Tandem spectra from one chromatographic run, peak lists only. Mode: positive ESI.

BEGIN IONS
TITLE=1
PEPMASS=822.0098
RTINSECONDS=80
342.0007 11
342.8012 11
374.9000 13
494.8281 14
554.7567 11
599.0853 19
605.7126 11
691.9454 12
693.9315 11
822.0175 100
END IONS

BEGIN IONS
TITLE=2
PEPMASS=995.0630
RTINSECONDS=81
395.9438 22
451.4931 15
626.7850 14
720.4209 14
761.8525 13
810.6443 14
921.9976 100
923.0137 23
924.0015 15
924.3150 16
END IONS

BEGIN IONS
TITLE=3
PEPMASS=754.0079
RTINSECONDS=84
355.8267 16
456.1933 14
520.0648 18
537.8224 12
572.8184 19
656.8937 11
657.0327 11
711.9573 100
712.9821 15
713.9489 29
END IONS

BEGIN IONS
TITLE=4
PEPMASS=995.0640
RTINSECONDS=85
281.1333 14
320.2293 15
480.4799 17
531.4896 16
538.0233 23
746.6411 16
767.5746 17
844.1245 14
922.0118 100
923.0045 54
END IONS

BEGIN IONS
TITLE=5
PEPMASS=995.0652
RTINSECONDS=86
596.9797 8
612.7511 8
620.9088 8
634.8640 9
704.3858 11
712.9556 9
732.8358 9
785.9320 12
922.0172 100
924.0305 15
END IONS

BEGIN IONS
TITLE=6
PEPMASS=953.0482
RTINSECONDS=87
255.1637 15
421.0630 20
492.8534 20
507.9990 18
620.9047 16
640.8766 15
700.7812 22
789.9918 22
902.0103 14
922.0133 100
END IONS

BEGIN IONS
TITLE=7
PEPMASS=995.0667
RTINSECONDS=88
442.5174 11
475.8738 8
549.0007 10
610.5892 8
629.8032 9
644.8146 8
787.2858 8
922.0126 100
923.0104 30
924.0284 16
END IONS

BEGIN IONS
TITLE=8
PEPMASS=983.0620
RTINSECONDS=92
443.7891 8
556.7797 8
630.8081 9
652.6380 8
683.7980 6
697.0975 9
712.9333 8
922.0098 100
923.0109 17
943.9919 11
END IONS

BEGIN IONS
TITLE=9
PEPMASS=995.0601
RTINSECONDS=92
444.4785 12
537.9952 15
561.1112 11
630.7084 11
732.7145 10
761.6767 13
763.8030 12
772.8106 13
922.0073 100
922.9947 18
END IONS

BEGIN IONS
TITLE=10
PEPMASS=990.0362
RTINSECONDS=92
434.0768 10
617.3171 11
622.9276 9
733.9614 13
754.5228 9
808.0190 10
820.8553 9
853.0239 10
922.0016 100
922.6199 13
END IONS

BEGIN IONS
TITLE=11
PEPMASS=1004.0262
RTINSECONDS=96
267.1865 6
433.4739 6
572.9206 6
708.5988 6
730.8026 7
735.9561 10
749.9080 6
922.0103 14
943.9930 100
944.9881 20
END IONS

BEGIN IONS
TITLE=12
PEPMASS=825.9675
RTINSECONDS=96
544.8475 7
577.8259 6
590.8890 6
659.0351 7
684.4454 9
690.6485 8
707.7797 6
822.0083 16
822.9661 7
825.9645 100
END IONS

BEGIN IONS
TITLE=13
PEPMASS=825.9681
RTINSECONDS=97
532.9084 9
539.8601 7
610.1254 9
654.8007 8
689.0696 7
693.9445 10
747.9969 9
822.0226 19
823.0249 15
825.9706 100
END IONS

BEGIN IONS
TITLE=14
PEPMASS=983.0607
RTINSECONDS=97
376.9396 15
589.7578 10
789.6152 13
791.6822 10
827.0845 14
922.0082 100
922.9988 14
924.0286 13
944.0001 24
944.9761 12
END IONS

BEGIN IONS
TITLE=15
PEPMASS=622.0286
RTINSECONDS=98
320.9565 11
370.8688 10
373.9674 11
385.7234 15
409.0580 14
421.9527 13
432.8420 16
434.4915 16
539.9943 15
622.0316 100
END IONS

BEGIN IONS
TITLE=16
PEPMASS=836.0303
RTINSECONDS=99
342.9132 15
444.8419 12
471.9924 12
648.9843 11
667.9058 15
678.9703 19
683.9315 12
807.9988 100
810.0005 13
836.0253 52
END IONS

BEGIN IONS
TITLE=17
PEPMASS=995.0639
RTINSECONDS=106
391.9435 11
437.0221 9
456.9754 10
531.9998 10
533.5184 13
734.8304 10
779.7177 8
896.7278 11
922.0108 100
923.0139 25
END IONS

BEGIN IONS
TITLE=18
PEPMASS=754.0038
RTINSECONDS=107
366.9949 15
406.8766 16
501.2426 22
508.8844 17
546.7735 15
583.1418 16
588.7957 19
711.9581 100
712.0118 22
713.9480 33
END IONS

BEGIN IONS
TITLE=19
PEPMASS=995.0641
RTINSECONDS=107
246.1484 16
449.9130 17
526.2382 13
539.9163 10
688.9053 13
714.2961 11
737.0403 10
815.3701 10
922.0052 100
923.0171 37
END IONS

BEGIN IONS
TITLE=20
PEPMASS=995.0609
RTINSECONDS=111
178.9611 8
281.2097 8
436.1191 8
533.8435 10
534.0381 9
619.8080 10
645.8948 9
922.0128 100
923.0185 22
924.0050 14
END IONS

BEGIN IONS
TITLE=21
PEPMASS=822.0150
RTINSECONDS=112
315.9588 8
323.7572 8
388.7825 9
460.8607 10
581.9315 10
642.8902 12
646.8281 12
730.8499 8
745.9211 8
822.0049 100
END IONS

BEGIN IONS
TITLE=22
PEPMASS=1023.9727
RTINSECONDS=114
318.0345 17
398.9897 15
441.0905 18
598.7816 19
650.6822 23
664.7523 14
722.3268 18
900.7997 20
922.0175 36
1005.9612 100
END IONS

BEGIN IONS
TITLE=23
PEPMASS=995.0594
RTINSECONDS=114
281.2096 13
323.2568 12
462.3791 17
501.0812 16
780.9979 13
837.0853 17
921.9548 13
922.0134 100
923.0175 18
924.0538 12
END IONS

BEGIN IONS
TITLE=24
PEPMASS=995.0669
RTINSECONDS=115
546.0345 14
552.6827 7
566.1191 9
700.8473 7
703.6304 8
789.5465 7
835.2737 7
922.0139 100
922.1549 7
923.0311 14
END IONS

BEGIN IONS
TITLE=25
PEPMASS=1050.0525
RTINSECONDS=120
462.5378 13
877.9753 15
922.0049 100
923.0101 20
995.9440 33
1005.9611 51
1006.7256 14
1006.9772 12
1011.8994 20
1031.9460 13
END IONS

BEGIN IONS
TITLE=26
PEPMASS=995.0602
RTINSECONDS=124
287.1915 10
314.8577 10
416.4692 11
451.0653 12
465.5533 11
641.4350 14
784.8347 10
921.1741 11
922.0112 100
923.0091 25
END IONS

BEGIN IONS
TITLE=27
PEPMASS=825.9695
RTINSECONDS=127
412.8882 5
561.6805 5
622.8502 9
631.6841 8
672.4260 8
769.9619 7
821.9911 9
823.0280 9
823.6086 5
825.9655 100
END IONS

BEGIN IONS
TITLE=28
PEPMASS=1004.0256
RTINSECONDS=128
319.0155 7
351.9688 6
457.9587 8
488.3926 8
696.2009 8
893.9526 7
922.0182 10
943.9971 100
944.9768 7
990.0049 6
END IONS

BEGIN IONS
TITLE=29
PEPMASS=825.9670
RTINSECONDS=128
277.0155 10
284.9136 8
373.0277 12
455.9584 9
510.0997 10
604.7933 9
693.9564 13
752.6149 12
804.8862 10
825.9614 100
END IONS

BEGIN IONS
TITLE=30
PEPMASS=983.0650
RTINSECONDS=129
486.8470 12
653.9923 12
664.9261 14
721.0817 12
735.9040 13
807.5715 12
881.1301 12
921.9984 100
923.0320 28
943.9802 36
END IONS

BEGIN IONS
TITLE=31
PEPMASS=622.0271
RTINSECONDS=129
244.9278 10
330.9629 10
351.8689 9
358.8018 11
432.9955 10
443.9923 9
540.0040 21
541.0049 12
558.0221 24
622.0322 100
END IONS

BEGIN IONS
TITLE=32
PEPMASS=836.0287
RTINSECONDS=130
551.0372 14
560.7781 13
645.9208 14
646.9001 17
727.2482 16
743.7924 14
800.1025 18
808.0015 100
808.0648 17
808.9703 24
END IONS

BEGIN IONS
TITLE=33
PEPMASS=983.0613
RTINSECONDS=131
233.0683 7
610.6288 10
618.7410 10
644.0122 8
680.8588 8
747.6060 7
922.0168 100
923.0063 19
923.0582 15
943.9930 65
END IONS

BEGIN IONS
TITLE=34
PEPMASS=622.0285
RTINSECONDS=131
347.9991 11
360.9636 12
376.7199 12
413.9805 12
432.4785 11
468.0322 14
477.9981 11
539.9982 12
565.9850 13
622.0330 100
END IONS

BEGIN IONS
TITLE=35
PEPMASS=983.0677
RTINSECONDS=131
232.9162 13
387.0366 12
441.9304 17
499.0085 20
522.0048 15
602.7889 12
670.6033 13
679.0137 13
922.0147 100
923.0064 15
END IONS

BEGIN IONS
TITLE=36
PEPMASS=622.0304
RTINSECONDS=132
336.9204 11
346.9692 13
356.8559 11
381.0984 10
415.9695 15
426.9643 10
454.9297 9
540.0115 16
546.3322 14
622.0291 100
END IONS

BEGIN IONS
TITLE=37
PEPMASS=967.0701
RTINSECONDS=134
449.0091 14
480.4930 17
556.8441 12
602.7799 11
603.6194 12
623.1531 13
679.8858 12
849.3854 12
922.0027 100
923.0497 19
END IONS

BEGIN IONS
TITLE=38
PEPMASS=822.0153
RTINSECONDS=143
242.9631 24
261.9014 24
292.8287 21
420.6625 15
535.0122 25
553.1935 15
578.8547 18
622.7768 21
623.8304 14
822.0045 100
END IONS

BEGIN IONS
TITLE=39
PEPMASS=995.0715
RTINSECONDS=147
330.7189 14
412.4292 12
425.8966 8
451.4924 11
486.8354 8
565.9001 10
679.7822 10
829.9917 9
922.0071 100
923.0003 14
END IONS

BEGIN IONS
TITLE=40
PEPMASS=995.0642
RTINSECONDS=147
211.1295 17
450.9517 19
500.1895 13
537.5775 13
689.6743 13
750.7118 12
841.9130 13
922.0110 100
923.0270 26
951.5020 14
END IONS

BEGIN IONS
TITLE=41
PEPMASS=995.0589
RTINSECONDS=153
211.1330 12
533.5057 12
634.8287 14
644.9023 11
694.8198 16
735.7887 13
775.2796 12
789.9859 12
922.0134 100
923.0137 33
END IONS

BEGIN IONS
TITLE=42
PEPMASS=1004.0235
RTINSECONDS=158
424.4770 8
518.4584 7
543.5052 9
566.7213 7
807.3115 9
850.8376 8
922.0023 9
943.9888 100
945.0094 21
945.0836 8
END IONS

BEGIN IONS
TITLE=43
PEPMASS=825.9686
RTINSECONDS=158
312.2099 7
513.8203 6
535.7909 11
625.9398 11
655.9937 9
694.0043 10
717.1169 9
820.3837 10
823.0256 11
825.9662 100
END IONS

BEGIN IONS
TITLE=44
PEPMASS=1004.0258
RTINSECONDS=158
396.4685 5
539.0315 7
645.8918 5
710.7214 5
856.8126 5
922.0024 6
922.0652 5
943.9984 100
944.2112 7
944.9964 16
END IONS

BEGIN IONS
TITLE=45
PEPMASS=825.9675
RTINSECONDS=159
229.9582 11
364.7334 8
509.9878 8
551.7408 9
600.7869 7
630.6762 7
644.8724 8
822.0217 24
823.1835 7
825.9586 100
END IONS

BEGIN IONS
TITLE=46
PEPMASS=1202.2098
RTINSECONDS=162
281.2099 14
283.2109 14
551.9965 19
783.0035 18
893.7993 11
922.1215 14
943.9989 100
945.0069 15
1039.7615 11
1085.8787 14
END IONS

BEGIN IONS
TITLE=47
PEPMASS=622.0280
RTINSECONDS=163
281.1746 13
398.8312 11
437.1800 11
439.1189 14
478.0002 18
494.9068 12
495.0088 12
505.0262 12
540.0113 16
622.0253 100
END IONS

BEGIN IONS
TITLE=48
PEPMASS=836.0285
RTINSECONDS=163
257.1451 14
439.7750 13
458.8531 9
545.1340 10
549.9803 10
644.9322 9
694.0222 11
808.0035 100
809.0176 13
836.0219 24
END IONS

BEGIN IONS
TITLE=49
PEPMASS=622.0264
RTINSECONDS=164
265.0258 11
309.9483 11
351.9343 10
444.0420 12
449.0429 9
474.9984 9
495.0091 9
520.0007 9
540.0030 14
622.0313 100
END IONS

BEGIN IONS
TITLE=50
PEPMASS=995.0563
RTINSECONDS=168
177.9779 7
240.9874 9
489.9964 11
668.8961 6
845.6861 7
846.7651 9
922.0143 100
923.0262 25
925.0298 10
925.0855 7
END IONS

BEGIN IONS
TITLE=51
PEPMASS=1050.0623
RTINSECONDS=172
340.2346 16
483.0358 20
562.5116 16
652.0118 16
715.0270 17
739.7822 27
774.6766 18
850.6971 20
922.0130 100
1005.9733 22
END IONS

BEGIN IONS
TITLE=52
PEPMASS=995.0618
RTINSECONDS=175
281.1259 13
412.4453 15
459.8861 12
496.3938 18
531.5173 15
557.7812 12
628.8589 16
686.5551 12
922.0067 100
923.0519 27
END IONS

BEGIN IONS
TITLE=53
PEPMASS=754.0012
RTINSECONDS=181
236.9252 18
435.9294 17
451.1171 14
500.9602 13
515.9128 14
576.5576 15
576.9954 14
608.9641 18
711.9511 100
712.9591 18
END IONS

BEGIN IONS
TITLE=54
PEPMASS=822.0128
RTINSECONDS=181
407.0671 80
434.9743 91
492.0289 55
498.8685 62
515.9468 90
544.9127 63
576.8065 100
630.1557 66
723.2486 58
808.8972 64
END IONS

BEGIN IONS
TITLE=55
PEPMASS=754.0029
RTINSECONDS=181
246.0380 15
286.9278 13
330.9176 17
391.0342 12
456.8686 14
579.9451 13
606.8809 13
637.0666 15
711.9587 100
712.9573 13
END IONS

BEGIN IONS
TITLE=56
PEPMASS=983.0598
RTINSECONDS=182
240.0926 14
481.8952 10
526.2228 12
630.7446 11
716.9455 12
729.9913 11
793.4371 10
922.0120 100
923.0178 12
943.9935 25
END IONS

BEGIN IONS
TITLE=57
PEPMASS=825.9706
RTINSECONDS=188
216.9785 10
271.0448 10
422.9077 12
455.0486 11
500.2688 10
560.1973 18
583.9346 14
616.8666 13
822.0102 27
825.9667 100
END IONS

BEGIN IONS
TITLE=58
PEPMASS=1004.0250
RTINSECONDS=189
410.6898 11
439.8602 11
475.3434 13
496.9340 11
702.5994 11
922.0231 29
943.9899 100
945.0027 28
946.0109 15
984.0024 12
END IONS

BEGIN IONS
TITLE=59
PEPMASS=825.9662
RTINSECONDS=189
263.9043 11
480.9139 9
565.9242 11
574.9290 7
577.9871 7
582.9612 9
637.9588 7
697.8917 7
822.0096 10
825.9680 100
END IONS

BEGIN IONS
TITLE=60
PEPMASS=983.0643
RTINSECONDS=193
337.1022 10
338.1118 10
465.8962 14
547.8660 14
658.9711 12
716.7304 10
758.0750 12
922.0069 100
923.0114 31
948.2197 9
END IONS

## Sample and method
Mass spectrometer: maXis
Method: C18 reversed phase, ESI, maXis Q-TOF
Run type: blank
Dataset: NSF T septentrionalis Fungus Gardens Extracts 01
